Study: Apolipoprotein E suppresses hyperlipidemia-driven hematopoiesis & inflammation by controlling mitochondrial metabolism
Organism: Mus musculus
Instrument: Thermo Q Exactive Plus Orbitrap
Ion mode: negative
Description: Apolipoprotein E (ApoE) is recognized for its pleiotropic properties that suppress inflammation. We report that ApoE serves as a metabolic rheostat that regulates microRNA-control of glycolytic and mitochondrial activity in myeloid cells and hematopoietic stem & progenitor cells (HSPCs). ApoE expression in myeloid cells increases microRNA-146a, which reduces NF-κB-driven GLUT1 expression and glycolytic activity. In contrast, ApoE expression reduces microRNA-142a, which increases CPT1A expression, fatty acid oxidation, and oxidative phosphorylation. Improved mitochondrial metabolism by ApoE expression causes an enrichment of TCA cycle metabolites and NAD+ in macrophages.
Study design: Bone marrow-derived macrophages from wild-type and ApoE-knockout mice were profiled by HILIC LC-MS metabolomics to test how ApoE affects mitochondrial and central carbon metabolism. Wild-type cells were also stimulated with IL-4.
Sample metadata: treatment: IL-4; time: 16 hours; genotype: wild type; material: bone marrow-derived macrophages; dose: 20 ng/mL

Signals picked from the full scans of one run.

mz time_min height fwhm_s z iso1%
496.994 7.91 9.3e4 25 - -
460.993 7.91 8.9e4 55 - -
199.970 7.91 8.5e4 60 - -
500.988 7.91 8.1e4 51 - -
411.984 7.91 7.5e4 37 - -
71.008 7.91 6.7e4 31 - -
127.944 7.91 6.6e4 60 - -
73.008 7.91 5.1e4 14 - -
696.669 7.94 1.2e5 46 - -
62.007 7.94 9.6e4 20 - -
551.994 7.94 8.1e4 17 - -
839.013 7.94 7.6e4 10 - -
305.977 7.94 6.2e4 49 - -
434.491 7.94 5.4e4 39 - -
133.014 7.97 4.7e5 32 - -
128.186 7.97 1.8e5 25 - -
62.039 7.97 1.6e5 28 - -
61.937 7.97 1.1e5 25 - -
70.948 7.97 6.4e4 15 - -
369.069 7.99 1.5e5 12 - -
128.052 7.99 7.0e4 29 - -
660.666 7.99 5.5e4 32 - -
333.092 8.02 5.9e4 9 - -
132.013 8.05 1.1e6 5 - -
211.073 8.05 7.7e4 31 - -
184.968 8.08 2.1e5 7 - -
124.992 8.08 1.6e5 8 - -
115.077 8.08 1.1e5 13 - -
146.867 8.11 7.9e5 10 - -
144.870 8.11 7.4e5 12 - -
89.057 8.11 7.0e5 13 - -
166.009 8.11 7.0e5 40 1 12
148.991 8.11 6.4e5 8 - -
73.030 8.11 5.2e5 57 - -
115.004 8.11 4.6e5 32 - -
145.062 8.11 4.1e5 42 - -
89.033 8.11 3.8e5 12 - -
167.989 8.11 3.2e5 10 - -
128.031 8.11 3.1e5 45 - -
226.969 8.11 3.1e5 8 - -
148.864 8.11 2.8e5 10 - -
190.072 8.11 2.7e5 7 - -
128.032 8.11 2.7e5 44 - -
215.068 8.11 2.2e5 8 - -
138.860 8.11 2.2e5 37 - -
166.028 8.11 2.1e5 13 - -
63.993 8.11 2.0e5 46 - -
103.004 8.11 1.9e5 15 - -
304.946 8.11 1.9e5 7 - -
169.986 8.11 1.5e5 8 - -
237.005 8.11 1.2e5 8 - -
128.091 8.11 1.1e5 45 - -
61.970 8.11 1.0e5 20 - -
99.045 8.11 1.0e5 17 - -
193.028 8.11 1.0e5 18 - -
157.908 8.11 8.8e4 10 - -
188.951 8.11 8.7e4 26 - -
134.884 8.11 8.2e4 8 - -
169.062 8.11 8.1e4 10 - -
159.887 8.11 8.1e4 40 - -
162.843 8.13 1.3e6 8 - -
157.051 8.13 1.3e6 20 1 9
158.082 8.13 1.2e6 20 - -
351.103 8.13 1.1e6 7 1 18
157.062 8.13 1.1e6 7 - -
164.840 8.13 1.1e6 7 - -
89.417 8.13 1.1e6 7 - -
88.635 8.13 1.1e6 7 - -
235.045 8.13 1.0e6 7 - -
387.080 8.13 9.1e5 7 - -
114.025 8.13 9.1e5 8 - -
270.976 8.13 8.7e5 7 - -
112.986 8.13 8.1e5 54 - -
147.066 8.13 7.6e5 10 - -
249.079 8.13 7.5e5 7 - -
177.041 8.13 6.5e5 8 - -
129.019 8.13 6.2e5 18 - -
288.986 8.13 6.0e5 8 - -
83.025 8.13 5.8e5 23 - -
102.020 8.13 5.7e5 25 - -
166.836 8.13 5.7e5 7 - -
162.023 8.13 5.2e5 7 - -
222.012 8.13 5.1e5 7 - -
192.998 8.13 4.9e5 8 - -
96.922 8.13 4.8e5 12 - -
201.113 8.13 4.5e5 12 - -
211.009 8.13 4.2e5 7 - -
154.934 8.13 4.1e5 12 - -
216.088 8.13 4.1e5 7 - -
189.077 8.13 4.1e5 8 - -
61.989 8.13 4.0e5 10 - -
144.030 8.13 3.9e5 15 - -
152.937 8.13 3.9e5 12 - -
177.077 8.13 3.9e5 10 - -
163.061 8.13 3.2e5 12 - -
170.912 8.13 3.1e5 12 - -
205.108 8.13 3.0e5 8 - -
205.072 8.13 2.9e5 10 - -
159.947 8.13 2.8e5 8 - -
172.098 8.13 2.8e5 15 - -
158.847 8.13 2.7e5 8 - -
229.108 8.13 2.6e5 8 - -
159.030 8.13 2.5e5 8 - -
198.925 8.13 2.4e5 7 - -
243.088 8.13 2.4e5 10 - -
389.076 8.13 2.3e5 7 - -
175.042 8.13 2.2e5 8 - -
343.090 8.13 2.1e5 8 - -
191.093 8.13 2.1e5 7 - -
276.978 8.13 2.1e5 8 - -
182.948 8.13 2.0e5 7 - -
201.802 8.13 2.0e5 7 - -
287.990 8.13 2.0e5 7 - -
161.843 8.13 1.7e5 8 - -
168.832 8.13 1.7e5 7 - -
161.082 8.13 1.7e5 12 - -
129.033 8.13 1.7e5 18 - -
163.040 8.13 1.6e5 28 - -
139.017 8.13 1.6e5 17 - -
170.046 8.13 1.5e5 13 - -
99.926 8.13 1.4e5 12 - -
135.903 8.13 1.4e5 13 - -
199.098 8.13 1.4e5 15 - -
126.020 8.13 1.3e5 8 - -
174.041 8.13 1.3e5 34 - -
219.088 8.13 1.3e5 8 - -
271.119 8.13 1.2e5 10 - -
188.093 8.13 1.1e5 15 - -
108.030 8.13 1.1e5 23 - -
152.996 8.13 1.1e5 18 - -
112.040 8.13 9.7e4 28 - -
62.006 8.13 8.4e4 15 - -
289.122 8.13 8.4e4 13 - -
100.041 8.13 8.0e4 17 - -
89.056 8.16 1.3e6 8 - -
89.047 8.16 1.1e6 8 - -
199.805 8.16 1.0e6 7 - -
210.932 8.16 9.8e5 10 - -
89.029 8.16 9.3e5 8 - -
132.900 8.16 8.0e5 8 - -
277.074 8.16 8.0e5 7 - -
153.869 8.16 7.8e5 7 - -
258.075 8.16 7.0e5 8 - -
187.098 8.16 6.9e5 18 - -
172.062 8.16 6.7e5 10 - -
243.968 8.16 6.6e5 7 - -
105.019 8.16 6.4e5 31 - -
241.031 8.16 6.4e5 16 - -
184.021 8.16 6.2e5 10 1 23
168.914 8.16 5.7e5 10 - -
155.866 8.16 5.4e5 7 - -
147.030 8.16 5.4e5 8 - -
146.983 8.16 5.4e5 12 - -
89.015 8.16 5.4e5 12 - -
137.892 8.16 5.4e5 8 - -
175.002 8.16 5.2e5 12 - -
279.005 8.16 4.7e5 15 - -
171.067 8.16 4.3e5 28 - -
110.986 8.16 4.2e5 18 - -
89.030 8.16 3.9e5 13 - -
256.060 8.16 3.7e5 8 - -
167.835 8.16 3.7e5 8 - -
187.061 8.16 3.7e5 16 - -
145.014 8.16 3.5e5 10 - -
260.072 8.16 3.1e5 5 - -
209.934 8.16 2.6e5 10 - -
158.046 8.16 2.5e5 10 - -
168.858 8.16 2.4e5 12 - -
215.093 8.16 2.3e5 12 - -
196.073 8.16 2.2e5 8 - -
237.055 8.16 2.2e5 7 - -
119.947 8.16 2.1e5 10 - -
188.057 8.16 2.1e5 8 - -
231.088 8.16 2.1e5 8 - -
166.861 8.16 2.1e5 10 - -
273.135 8.16 2.0e5 8 - -
99.009 8.16 2.0e5 40 - -
245.103 8.16 2.0e5 8 - -
201.077 8.16 2.0e5 12 - -
127.015 8.16 2.0e5 28 - -
138.890 8.16 1.9e5 7 - -
173.046 8.16 1.9e5 15 - -
72.993 8.16 1.8e5 15 - -
192.067 8.16 1.8e5 16 - -
89.038 8.16 1.8e5 8 - -
112.999 8.16 1.7e5 17 - -
152.012 8.16 1.6e5 20 - -
148.980 8.16 1.6e5 10 - -
223.075 8.16 1.6e5 15 - -
186.077 8.16 1.5e5 12 - -
318.720 8.16 1.4e5 7 - -
259.155 8.16 1.3e5 7 - -
154.046 8.16 1.3e5 10 - -
112.983 8.16 1.3e5 22 - -
128.042 8.16 1.2e5 45 - -
194.059 8.16 1.0e5 17 - -
189.114 8.16 9.8e4 16 - -
152.036 8.16 9.0e4 22 - -
213.077 8.16 8.9e4 10 - -
174.077 8.16 8.7e4 12 - -
169.028 8.16 8.6e4 13 - -
223.061 8.16 7.8e4 12 - -
167.046 8.16 7.8e4 12 - -
128.018 8.16 7.7e4 15 - -
142.051 8.19 1.1e6 33 - -
132.954 8.19 9.6e5 10 - -
89.002 8.19 8.2e5 13 - -
174.965 8.19 6.8e5 8 1 16
189.035 8.19 6.3e5 10 - -
194.906 8.19 6.1e5 7 - -
277.007 8.19 5.7e5 16 - -
175.061 8.19 4.9e5 13 - -
88.004 8.19 4.3e5 43 - -
98.025 8.19 4.2e5 23 - -
192.959 8.19 3.6e5 15 - -
180.044 8.19 3.2e5 12 - -
123.902 8.19 3.0e5 10 - -
74.025 8.19 2.9e5 31 - -
197.022 8.19 2.5e5 31 - -
257.140 8.19 2.4e5 10 - -
156.030 8.19 2.3e5 8 - -
251.106 8.19 2.0e5 10 - -
217.072 8.19 2.0e5 8 - -
185.082 8.19 1.9e5 17 - -
191.056 8.19 1.9e5 10 - -
159.103 8.19 1.8e5 30 - -
89.035 8.19 1.8e5 15 - -
203.093 8.19 1.8e5 12 - -
173.968 8.19 1.8e5 7 - -
291.210 8.19 1.7e5 23 - -
319.242 8.19 1.7e5 25 - -
271.155 8.19 1.4e5 7 - -
131.957 8.19 1.3e5 12 - -
138.020 8.19 1.3e5 18 - -
126.031 8.19 1.3e5 27 - -
127.040 8.19 1.3e5 12 - -
118.051 8.19 1.2e5 21 - -
126.905 8.19 1.2e5 29 - -
114.020 8.19 1.1e5 13 - -
227.093 8.19 1.0e5 10 - -
243.124 8.19 9.5e4 13 - -
195.043 8.19 8.4e4 22 - -
184.062 8.19 8.3e4 23 - -
116.929 8.22 5.8e5 8 - -
152.049 8.22 4.0e5 12 - -
137.036 8.22 3.4e5 21 - -
406.630 8.22 3.4e5 10 - -
156.067 8.22 2.2e5 28 - -
316.724 8.22 1.7e5 12 - -
92.026 8.22 1.7e5 12 - -
108.896 8.22 1.6e5 18 - -
484.557 8.22 1.6e5 7 - -
176.981 8.22 1.5e5 21 - -
482.560 8.22 1.5e5 10 - -
190.970 8.22 1.3e5 10 - -
127.996 8.22 1.2e5 50 - -
127.981 8.22 1.1e5 43 - -
185.046 8.22 1.1e5 18 - -
155.011 8.22 1.0e5 22 - -
77.016 8.22 9.3e4 16 - -
332.697 8.24 8.0e5 16 - -
103.040 8.24 6.9e5 33 - -
108.898 8.24 4.1e5 7 - -
110.895 8.24 3.4e5 7 - -
408.628 8.24 2.5e5 8 - -
410.625 8.24 2.0e5 10 - -
134.047 8.24 1.8e5 36 - -
128.011 8.24 1.7e5 36 - -
172.958 8.24 1.2e5 18 - -
89.197 8.24 1.0e5 20 - -
130.042 8.24 7.6e4 15 - -
92.035 8.27 1.1e6 31 - -
143.035 8.27 1.0e6 31 - -
161.046 8.27 1.0e6 34 - -
71.014 8.27 9.5e5 25 - -
168.067 8.27 9.5e5 7 - -
113.025 8.27 9.1e5 25 - -
151.061 8.27 8.9e5 8 - -
334.695 8.27 7.3e5 15 - -
101.024 8.27 7.0e5 26 - -
217.012 8.27 4.5e5 8 - -
330.700 8.27 4.3e5 16 - -
171.028 8.27 3.8e5 5 - -
336.692 8.27 3.1e5 16 - -
108.859 8.27 2.8e5 8 - -
243.028 8.27 2.2e5 18 - -
192.968 8.27 2.2e5 15 - -
204.043 8.27 2.1e5 7 - -
85.005 8.27 1.7e5 25 - -
199.020 8.27 1.3e5 22 - -
159.086 8.27 1.1e5 33 - -
229.145 8.27 9.0e4 7 - -
260.762 8.30 9.7e5 18 - -
120.928 8.30 6.1e5 20 - -
133.052 8.30 4.0e5 21 - -
110.943 8.30 2.5e5 15 - -
190.952 8.30 1.3e5 16 - -
215.015 8.30 1.2e5 10 - -
108.898 8.32 6.1e5 10 - -
110.896 8.32 5.1e5 13 - -
88.994 8.32 3.0e5 11 - -
108.871 8.32 2.7e5 16 - -
166.952 8.32 1.6e5 16 - -
108.888 8.32 1.4e5 13 - -
530.649 8.32 1.4e5 12 - -
109.136 8.32 5.9e4 8 - -
137.918 8.35 6.2e5 20 - -
132.941 8.35 3.7e5 10 - -
117.056 8.35 3.1e5 35 - -
216.043 8.35 2.8e5 13 - -
236.890 8.35 2.6e5 18 - -
329.929 8.35 1.9e5 16 - -
122.025 8.35 1.5e5 26 - -
108.911 8.35 1.0e5 12 - -
156.984 8.38 1.0e6 10 - -
114.894 8.38 9.0e5 18 - -
356.742 8.38 7.8e5 15 - -
201.968 8.38 5.4e5 16 - -
454.719 8.38 3.8e5 15 - -
262.759 8.38 3.5e5 16 - -
188.827 8.38 2.8e5 15 - -
204.020 8.38 2.4e5 13 - -
238.887 8.38 2.3e5 15 - -
452.722 8.38 2.2e5 15 - -
552.695 8.38 2.0e5 13 - -
430.675 8.38 1.9e5 13 - -
156.979 8.38 1.8e5 10 - -
772.700 8.38 1.8e5 10 - -
260.934 8.38 1.7e5 13 - -
528.651 8.38 1.6e5 13 - -
334.867 8.38 1.6e5 10 - -
119.926 8.38 1.5e5 15 - -
268.793 8.38 1.1e5 13 - -
312.820 8.38 1.1e5 7 - -
458.714 8.38 1.0e5 10 - -
626.633 8.38 9.6e4 8 - -
208.876 8.41 1.2e6 13 - -
378.789 8.41 1.2e6 13 - -
284.806 8.41 1.1e6 13 - -
478.764 8.41 8.8e5 11 - -
382.784 8.41 8.3e5 11 - -
476.766 8.41 7.2e5 11 - -
600.786 8.41 6.4e5 11 - -
108.906 8.41 6.0e5 18 - -
358.739 8.41 5.8e5 12 - -
132.941 8.41 5.6e5 11 - -
156.786 8.41 5.5e5 10 - -
354.745 8.41 5.1e5 15 - -
110.902 8.41 4.7e5 18 - -
576.742 8.41 4.4e5 10 - -
156.982 8.41 4.3e5 11 - -
314.885 8.41 4.0e5 11 - -
528.851 8.41 4.0e5 10 - -
156.937 8.41 3.9e5 11 - -
111.020 8.41 3.8e5 10 - -
210.874 8.41 3.7e5 11 - -
480.761 8.41 3.5e5 10 - -
578.740 8.41 3.1e5 13 - -
674.722 8.41 3.1e5 10 - -
696.769 8.41 3.0e5 8 - -
108.932 8.41 2.8e5 18 - -
358.912 8.41 2.7e5 10 - -
436.907 8.41 2.6e5 10 - -
240.952 8.41 2.6e5 13 - -
132.890 8.41 2.5e5 8 - -
412.863 8.41 2.5e5 8 - -
189.000 8.41 2.5e5 16 - -
456.717 8.41 2.5e5 15 - -
286.804 8.41 2.5e5 11 - -
290.841 8.41 2.4e5 11 - -
110.868 8.41 2.4e5 18 - -
554.695 8.41 2.3e5 8 - -
134.939 8.41 2.2e5 8 - -
316.883 8.41 2.0e5 11 - -
110.904 8.41 2.0e5 16 - -
292.838 8.41 1.8e5 11 - -
216.908 8.41 1.8e5 13 - -
449.954 8.41 1.7e5 10 - -
356.942 8.41 1.6e5 10 - -
203.965 8.41 1.6e5 16 - -
550.698 8.41 1.6e5 13 - -
360.737 8.41 1.6e5 13 - -
310.849 8.41 1.6e5 11 - -
108.908 8.41 1.6e5 13 - -
818.791 8.41 1.5e5 8 - -
724.810 8.41 1.4e5 8 - -
132.963 8.41 1.4e5 10 - -
97.977 8.41 1.4e5 8 - -
388.818 8.41 1.3e5 13 - -
410.988 8.41 1.2e5 10 - -
136.948 8.41 1.2e5 10 - -
403.862 8.41 1.2e5 10 - -
130.059 8.41 1.2e5 28 - -
185.118 8.41 1.1e5 21 - -
652.673 8.41 1.0e5 10 - -
650.676 8.41 1.0e5 10 - -
218.041 8.41 9.8e4 10 - -
414.860 8.41 9.7e4 8 - -
308.851 8.43 1.1e6 13 - -
622.835 8.43 8.9e5 10 - -
